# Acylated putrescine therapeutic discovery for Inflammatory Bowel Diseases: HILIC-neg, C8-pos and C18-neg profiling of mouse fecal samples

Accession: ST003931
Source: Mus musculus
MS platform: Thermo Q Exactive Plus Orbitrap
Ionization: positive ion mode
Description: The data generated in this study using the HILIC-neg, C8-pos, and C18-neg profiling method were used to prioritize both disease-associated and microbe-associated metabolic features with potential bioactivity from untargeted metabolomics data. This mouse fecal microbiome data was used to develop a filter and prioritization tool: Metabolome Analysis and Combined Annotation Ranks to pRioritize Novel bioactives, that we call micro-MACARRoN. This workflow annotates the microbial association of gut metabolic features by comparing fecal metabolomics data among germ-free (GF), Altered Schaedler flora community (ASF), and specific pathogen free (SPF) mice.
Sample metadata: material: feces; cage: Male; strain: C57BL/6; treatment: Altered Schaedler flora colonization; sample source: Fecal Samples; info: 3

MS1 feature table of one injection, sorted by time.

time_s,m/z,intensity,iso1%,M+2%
417,609.788,5.2e5,34,-
418,648.469,2.4e5,-,-
418,906.166,2.3e5,-,-
418,564.412,2.1e5,90,-
418,732.198,4.0e5,19,-
418,553.657,2.5e5,38,-
418,595.112,5.1e5,104,-
418,516.478,3.5e5,-,-
418,610.456,2.9e5,-,-
418,682.577,2.4e5,48,-
418,633.794,2.2e5,-,-
418,542.400,2.1e5,87,-
419,419.329,2.2e5,-,-
419,397.346,1.2e6,32,-
419,610.122,5.6e5,-,-
419,883.652,2.4e5,74,-
419,400.379,7.0e5,29,-
419,634.129,2.4e5,98,-
419,405.334,2.2e5,-,-
420,419.244,2.5e5,-,-
420,351.257,2.3e5,-,-
420,578.422,2.1e5,-,-
420,365.339,1.2e6,23,-
420,702.513,5.0e5,99,-
420,717.188,4.0e5,115,-
420,580.437,4.5e5,96,-
420,617.418,4.4e5,37,-
420,815.530,2.1e5,35,-
420,542.650,2.1e5,-,-
421,393.334,7.6e5,21,-
421,862.140,2.9e5,62,-
421,884.153,2.7e5,-,-
421,687.837,4.7e5,118,-
421,399.398,2.9e5,32,-
421,579.462,2.8e5,41,-
421,814.526,4.1e5,-,-
421,755.560,3.3e5,44,-
421,612.193,2.3e5,42,-
422,421.383,7.8e5,32,-
422,608.432,6.6e5,-,-
